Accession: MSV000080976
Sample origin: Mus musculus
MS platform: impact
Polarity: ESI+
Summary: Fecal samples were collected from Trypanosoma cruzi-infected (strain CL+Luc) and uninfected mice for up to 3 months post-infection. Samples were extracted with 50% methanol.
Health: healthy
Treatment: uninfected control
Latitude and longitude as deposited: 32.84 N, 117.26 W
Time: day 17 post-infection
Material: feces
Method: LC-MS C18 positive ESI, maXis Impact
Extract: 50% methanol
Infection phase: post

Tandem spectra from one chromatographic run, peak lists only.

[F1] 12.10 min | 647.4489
373.2269 / 136, 380.2476 / 149, 389.2532 / 144, 409.2619 / 123, 424.2743 / 155, 431.2810 / 183, 438.2858 / 163, 453.3001 / 118, 467.3148 / 120, 467.8086 / 140, 475.3093 / 117, 482.3207 / 130, 482.8209 / 121, 490.3199 / 126, 496.3224 / 159, 504.3283 / 229, 518.3412 / 121, 525.3530 / 196, 526.3452 / 155, 533.3560 / 145, 547.3549 / 165, 621.4180 / 131, 644.9313 / 458, 645.1808 / 1000, 645.4334 / 730, 645.6842 / 454, 645.9380 / 216

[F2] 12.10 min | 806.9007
115.0776 / 434, 117.0953 / 699, 157.1261 / 659, 175.1362 / 927, 186.1283 / 495, 233.1790 / 537, 405.2457 / 570, 409.2656 / 1000, 417.2630 / 514, 438.2904 / 688, 446.2865 / 809, 447.2977 / 648, 463.2917 / 606, 467.3121 / 889, 475.3057 / 965, 482.3136 / 492, 496.3306 / 559, 504.3297 / 791, 504.8344 / 468, 505.3339 / 601, 525.3535 / 734, 533.3463 / 861, 562.3653 / 561, 563.3744 / 541, 591.3897 / 472, 620.4105 / 454, 621.4199 / 628, 637.4193 / 490, 649.9301 / 504, 679.4575 / 663, 695.4521 / 450, 737.5020 / 434, 745.1742 / 477, 759.5160 / 441, 760.1871 / 444, 795.5427 / 590

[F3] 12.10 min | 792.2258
99.0842 / 272, 117.0943 / 598, 157.1263 / 324, 175.1368 / 555, 186.1261 / 301, 233.1760 / 280, 380.2450 / 288, 389.2522 / 390, 395.2530 / 351, 409.2670 / 406, 419.2620 / 281, 424.2733 / 524, 438.2870 / 572, 447.2934 / 405, 453.2954 / 622, 467.3095 / 365, 477.3036 / 324, 482.3149 / 602, 496.3311 / 416, 511.3364 / 308, 511.8393 / 320, 525.3492 / 440, 540.3574 / 423, 569.3771 / 345, 621.4183 / 313, 679.4606 / 375, 709.4670 / 322, 737.5033 / 370, 744.8442 / 1000, 745.1814 / 794, 745.5177 / 672, 745.8467 / 299, 767.5117 / 291, 788.8715 / 273, 789.2097 / 367, 789.5411 / 258

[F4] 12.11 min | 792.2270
99.0848 / 355, 117.0944 / 566, 157.1259 / 374, 175.1372 / 569, 186.1281 / 453, 361.2226 / 299, 389.2530 / 313, 409.2702 / 468, 419.2646 / 400, 424.2749 / 357, 438.2918 / 556, 453.2955 / 595, 467.3118 / 433, 467.8109 / 384, 477.3015 / 393, 482.3157 / 582, 489.3257 / 331, 496.3318 / 438, 505.3349 / 392, 511.3345 / 552, 525.3512 / 437, 540.3596 / 422, 554.3695 / 313, 569.3807 / 310, 569.8804 / 317, 598.3987 / 384, 621.4193 / 422, 679.4608 / 526, 709.4733 / 347, 737.5030 / 482, 744.8491 / 709, 745.1840 / 1000, 745.5126 / 567, 767.5085 / 335, 788.8703 / 329, 789.2068 / 351

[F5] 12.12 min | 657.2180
117.0952 / 732, 175.1353 / 628, 186.1275 / 546, 363.2015 / 517, 380.2498 / 597, 403.2531 / 486, 409.2707 / 875, 425.2627 / 522, 432.2727 / 551, 438.2906 / 616, 447.2976 / 563, 460.3041 / 616, 467.3129 / 823, 468.3073 / 558, 483.3054 / 498, 496.3318 / 773, 497.3219 / 536, 505.3392 / 519, 512.3281 / 539, 525.3517 / 1000, 525.8533 / 691, 526.3463 / 486, 541.3415 / 495, 548.3583 / 599, 554.3715 / 638, 554.8683 / 521, 570.3688 / 497, 576.3894 / 621, 583.3936 / 737, 583.8974 / 539, 599.3893 / 505, 621.4203 / 609, 653.4154 / 538, 654.4205 / 534

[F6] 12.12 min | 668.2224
117.0951 / 321, 175.1355 / 243, 226.9552 / 357, 349.1865 / 289, 380.2466 / 401, 389.2444 / 380, 409.2705 / 275, 418.2589 / 254, 438.2897 / 472, 447.2964 / 529, 467.3063 / 383, 467.8097 / 267, 489.3232 / 260, 496.3312 / 543, 496.8350 / 242, 505.3259 / 348, 518.3409 / 251, 525.3518 / 502, 525.8522 / 244, 534.3404 / 257, 554.3746 / 536, 563.3629 / 426, 576.3844 / 244, 583.3906 / 314, 583.8983 / 253, 592.3874 / 267, 621.4060 / 313, 639.3867 / 345, 648.4358 / 344, 648.6899 / 741, 648.9391 / 258, 649.1914 / 241, 665.9544 / 595, 666.2086 / 861, 666.4601 / 1000, 666.7057 / 443

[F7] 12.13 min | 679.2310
99.0846 / 216, 115.0802 / 244, 117.0948 / 285, 157.1278 / 251, 175.1341 / 375, 313.1992 / 203, 380.2503 / 324, 389.2503 / 283, 431.2874 / 214, 438.2897 / 305, 447.2921 / 352, 453.2942 / 213, 467.3132 / 277, 467.8130 / 231, 469.2963 / 213, 496.3286 / 320, 496.8301 / 232, 505.3303 / 246, 525.3501 / 496, 525.8558 / 313, 533.3433 / 238, 554.3733 / 487, 554.8749 / 373, 563.3643 / 216, 583.3889 / 265, 583.8976 / 264, 612.4127 / 411, 621.4133 / 277, 625.3788 / 206, 659.4444 / 594, 659.6971 / 1000, 659.9461 / 677, 660.1936 / 514, 677.4092 / 945

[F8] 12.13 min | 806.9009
99.0837 / 394, 115.0787 / 353, 117.0951 / 1000, 157.1261 / 462, 175.1364 / 682, 186.1274 / 286, 233.1798 / 510, 380.2484 / 383, 389.2508 / 392, 405.2469 / 388, 409.2675 / 378, 417.2713 / 498, 438.2914 / 509, 446.2952 / 676, 447.2919 / 767, 463.2920 / 382, 467.3115 / 550, 467.8128 / 305, 475.3039 / 420, 496.3286 / 425, 504.3192 / 524, 505.3358 / 552, 521.3323 / 299, 533.3487 / 513, 562.3724 / 382, 563.3710 / 613, 583.3942 / 338, 591.3911 / 521, 621.4216 / 481, 637.4130 / 397, 649.4315 / 332, 679.4633 / 368, 744.8459 / 288, 753.5004 / 350, 759.8488 / 399, 795.5431 / 416

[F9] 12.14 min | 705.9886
87.0489 / 237, 99.0845 / 168, 117.0957 / 227, 157.1244 / 162, 175.1351 / 291, 226.9557 / 507, 380.2475 / 202, 409.2726 / 155, 410.2682 / 167, 438.2836 / 176, 439.2769 / 154, 446.2868 / 219, 447.2917 / 165, 453.2924 / 155, 468.3012 / 200, 490.3105 / 190, 504.3307 / 177, 511.3365 / 157, 519.3370 / 157, 525.3531 / 203, 554.3769 / 260, 577.3786 / 198, 606.3974 / 155, 657.4371 / 176, 670.4561 / 158, 670.9439 / 222, 692.9692 / 246, 702.4869 / 261, 702.7360 / 237, 702.9777 / 190, 703.2331 / 343, 703.4724 / 671, 703.7205 / 834, 703.9711 / 1000, 704.2242 / 607, 704.4689 / 507

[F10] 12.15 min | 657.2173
89.0655 / 384, 117.0942 / 664, 133.0885 / 468, 175.1369 / 418, 351.2319 / 386, 363.1994 / 426, 367.2261 / 618, 380.2472 / 587, 389.2525 / 537, 396.2468 / 452, 409.2705 / 1000, 425.2640 / 572, 438.2885 / 825, 446.2872 / 513, 447.2961 / 439, 454.2858 / 570, 461.2932 / 429, 467.3105 / 759, 489.3235 / 537, 496.3338 / 938, 496.8320 / 423, 505.3348 / 443, 512.3297 / 505, 519.3358 / 487, 525.3588 / 760, 526.3439 / 421, 540.3593 / 455, 541.3431 / 674, 541.8577 / 451, 547.3651 / 476, 554.3761 / 411, 576.3878 / 446, 583.3986 / 525, 612.9119 / 382, 653.4063 / 483

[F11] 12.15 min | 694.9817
108.0899 / 80, 115.0814 / 84, 117.0939 / 121, 133.0908 / 102, 157.1278 / 81, 175.1348 / 137, 226.9552 / 101, 409.2667 / 104, 410.2617 / 78, 439.2771 / 79, 467.3132 / 135, 467.8101 / 84, 468.3033 / 100, 482.8159 / 80, 496.3347 / 106, 496.8315 / 82, 504.3298 / 78, 525.3520 / 96, 526.3450 / 82, 612.9189 / 100, 613.4024 / 79, 641.4318 / 82, 642.4290 / 99, 681.4611 / 144, 681.7094 / 136, 681.9596 / 101, 691.4652 / 171, 691.7264 / 188, 691.9821 / 208, 692.2343 / 129, 692.4662 / 702, 692.7167 / 1000, 692.9671 / 809, 693.2157 / 421, 693.4685 / 272, 694.9807 / 149

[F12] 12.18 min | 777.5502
99.0855 / 390, 117.0954 / 732, 175.1365 / 425, 233.1761 / 427, 373.2390 / 279, 380.2436 / 262, 409.2668 / 379, 431.2829 / 418, 433.2788 / 329, 438.2874 / 379, 447.2934 / 371, 460.3005 / 458, 467.3113 / 449, 489.3225 / 361, 491.3161 / 259, 496.3294 / 505, 496.8360 / 270, 505.3279 / 361, 518.3444 / 459, 525.3503 / 285, 547.3661 / 343, 549.3578 / 269, 554.3698 / 327, 563.3798 / 316, 605.4073 / 246, 607.3998 / 266, 621.4188 / 359, 679.4620 / 403, 723.4906 / 314, 737.4954 / 296, 759.5223 / 451, 759.8557 / 302, 774.1984 / 946, 774.5308 / 1000, 774.8676 / 799, 775.1987 / 544
